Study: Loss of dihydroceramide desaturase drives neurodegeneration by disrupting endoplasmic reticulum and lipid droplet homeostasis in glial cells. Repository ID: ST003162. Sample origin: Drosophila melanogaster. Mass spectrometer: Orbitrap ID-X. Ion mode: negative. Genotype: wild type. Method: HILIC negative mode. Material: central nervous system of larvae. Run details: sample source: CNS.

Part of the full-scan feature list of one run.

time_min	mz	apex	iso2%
0.22	116.928	4.7e4	-
0.22	99.020	3.3e4	-
0.25	112.985	4.2e4	-
0.25	135.945	3.9e4	-
0.25	88.040	3.2e4	-
0.37	91.030	4.0e4	-
0.37	88.040	3.6e4	-
0.40	93.009	9.7e4	-
0.40	83.025	4.6e4	-
0.44	126.905	4.6e4	-
0.44	114.936	3.0e4	-
0.44	68.014	2.8e4	-
0.47	166.054	1.2e5	-
0.50	91.022	1.3e5	-
0.50	128.035	3.6e4	-
0.50	97.041	3.5e4	-
0.53	83.025	5.5e4	-
0.56	68.014	2.7e4	-
0.62	166.054	1.3e5	-
0.62	137.940	3.6e4	-
0.72	93.009	1.1e5	-
0.75	684.455	2.6e4	-
0.80	311.169	1.1e6	4
0.80	325.184	8.7e5	3
0.80	248.080	5.1e5	-
0.80	339.200	4.8e5	-
0.80	94.981	4.5e5	-
0.80	321.174	4.0e5	5
0.80	297.153	3.7e5	-
0.80	265.148	2.8e5	-
0.80	473.283	1.9e5	-
0.80	241.072	1.3e5	-
0.80	251.096	8.7e4	-
0.80	305.179	7.1e4	-
0.80	255.088	5.4e4	-
0.80	249.078	4.8e4	-
0.80	301.015	4.1e4	-
0.80	74.025	2.7e4	-
0.80	98.025	2.3e4	-
0.83	255.233	1.9e7	1
0.83	283.264	1.0e7	1
0.83	281.249	5.6e6	5
0.83	293.176	4.9e6	-
0.83	279.233	3.1e6	5
0.83	277.217	1.3e6	6
0.83	236.106	6.3e5	-
0.83	221.155	4.0e5	-
0.83	786.529	3.9e5	-
0.83	833.519	2.0e5	23
0.83	784.514	1.9e5	-
0.83	239.129	1.8e5	-
0.83	859.535	1.6e5	-
0.83	831.504	1.5e5	-
0.83	253.211	1.5e5	-
0.83	269.249	1.4e5	-
0.83	311.296	1.4e5	-
0.83	758.498	1.3e5	-
0.83	782.498	1.2e5	-
0.83	760.515	1.1e5	-
0.83	857.519	1.1e5	-
0.83	298.239	9.1e4	-
0.83	220.147	8.9e4	-
0.83	195.139	7.8e4	-
0.83	861.548	7.7e4	19
0.83	112.985	7.2e4	-
0.83	309.171	6.7e4	-
0.83	253.209	6.5e4	-
0.83	267.233	6.0e4	-
0.83	99.020	5.7e4	-
0.83	339.327	5.1e4	-
0.83	326.270	4.6e4	-
0.83	297.243	4.6e4	-
0.83	227.197	4.5e4	-
0.83	780.481	4.2e4	-
0.83	296.223	3.8e4	-
0.83	130.087	3.6e4	-
0.83	241.214	3.5e4	-
0.83	756.484	3.4e4	-
0.83	807.502	3.4e4	-
0.83	356.171	3.3e4	-
0.83	269.139	3.0e4	-
0.83	271.228	2.8e4	-
0.83	70.312	2.5e4	-
0.86	253.218	6.9e6	7
0.86	157.123	3.5e6	-
0.86	227.202	1.8e6	-
0.86	225.186	5.6e5	-
0.86	157.121	5.5e5	-
0.86	213.186	4.2e5	-
0.86	241.218	3.7e5	-
0.86	185.155	2.7e5	-
0.86	171.137	2.5e5	-
0.86	199.168	2.0e5	-
0.86	173.495	1.2e5	-
0.86	254.217	1.2e5	-
0.86	285.126	6.8e4	-
0.86	171.102	4.9e4	-
0.86	114.936	4.9e4	-
0.86	251.202	4.1e4	-
0.86	137.940	3.9e4	-
0.86	130.931	3.6e4	-
0.86	269.212	3.6e4	-
0.86	185.152	3.5e4	-
0.86	197.155	3.3e4	-
0.86	178.051	3.2e4	-
0.86	169.123	3.2e4	-
0.86	113.036	2.9e4	-
0.89	135.945	1.5e5	-
0.89	227.129	1.2e5	-
0.89	68.014	6.4e4	-
0.89	183.139	4.3e4	-
0.89	173.118	3.9e4	-
0.89	185.118	3.0e4	-
0.89	95.980	2.4e4	-
0.89	119.025	2.3e4	-
0.89	145.087	2.3e4	-
0.89	187.134	2.2e4	-
0.92	207.012	8.6e4	-
0.92	129.092	8.3e4	-
0.92	163.076	3.8e4	-
0.94	242.176	2.4e5	-
0.94	115.075	3.6e4	-
0.94	143.106	2.6e4	-
0.97	187.098	8.9e5	-
0.97	187.095	1.2e5	-
1.00	165.039	3.6e4	-
1.00	93.035	2.2e4	-
1.03	283.264	9.2e7	2
1.03	255.233	1.5e7	1
1.03	400.307	4.8e6	3
1.03	384.312	4.4e6	2
1.03	357.301	3.4e6	-
1.03	403.307	1.9e6	-
1.03	714.508	1.3e6	-
1.03	716.524	1.3e6	10
1.03	393.278	1.3e6	-
1.03	417.322	1.2e6	-
1.03	401.291	9.1e5	-
1.03	94.981	7.5e5	-
1.03	375.311	7.4e5	-
1.03	697.292	6.8e5	-
1.03	659.513	6.5e5	-
1.03	712.492	6.3e5	-
1.03	742.540	6.2e5	-
1.03	223.028	6.0e5	-
1.03	740.524	5.6e5	-
1.03	239.060	5.5e5	-
1.03	279.233	5.4e5	-
1.03	165.041	5.3e5	-
1.03	687.545	4.7e5	-
1.03	284.260	4.5e5	-
1.03	311.296	4.0e5	-
1.03	395.275	3.9e5	-
1.03	173.493	3.9e5	-
1.03	688.493	3.8e5	-
1.03	329.270	3.8e5	-
1.03	91.022	3.5e5	-
1.03	313.079	3.5e5	-
1.03	277.218	3.4e5	-
1.03	205.160	3.2e5	-
1.03	726.545	3.2e5	-
1.03	744.555	3.1e5	-
1.03	70.816	3.1e5	-
1.03	269.249	2.9e5	-
1.03	536.506	2.0e5	-
1.03	280.237	2.0e5	-
1.03	149.009	1.9e5	-
1.03	339.327	1.8e5	-
1.03	157.087	1.6e5	-
1.03	375.275	1.6e5	-
1.03	214.145	1.6e5	-
1.03	738.508	1.6e5	-
1.03	686.477	1.5e5	-
1.03	389.291	1.5e5	-
1.03	443.248	1.5e5	-
1.03	112.985	1.4e5	-
1.03	728.561	1.4e5	-
1.03	185.082	1.3e5	-
1.03	240.059	1.3e5	-
1.03	224.028	1.2e5	-
1.03	347.280	1.2e5	-
1.03	591.393	1.0e5	-
1.03	173.118	9.8e4	-
1.03	702.543	9.8e4	-
1.03	143.071	9.7e4	-
1.03	173.082	9.2e4	-
1.03	371.280	9.2e4	-
1.03	326.270	9.0e4	-
1.03	299.026	8.9e4	-
1.03	373.045	8.5e4	-
1.03	300.182	8.5e4	-
1.03	233.155	8.4e4	-
1.03	91.021	8.3e4	-
1.03	189.113	8.3e4	-
1.03	93.009	8.3e4	-
1.03	101.061	8.3e4	-
1.03	131.071	8.2e4	-
1.03	395.244	8.1e4	-
1.03	91.030	7.6e4	-
1.03	114.936	7.3e4	-
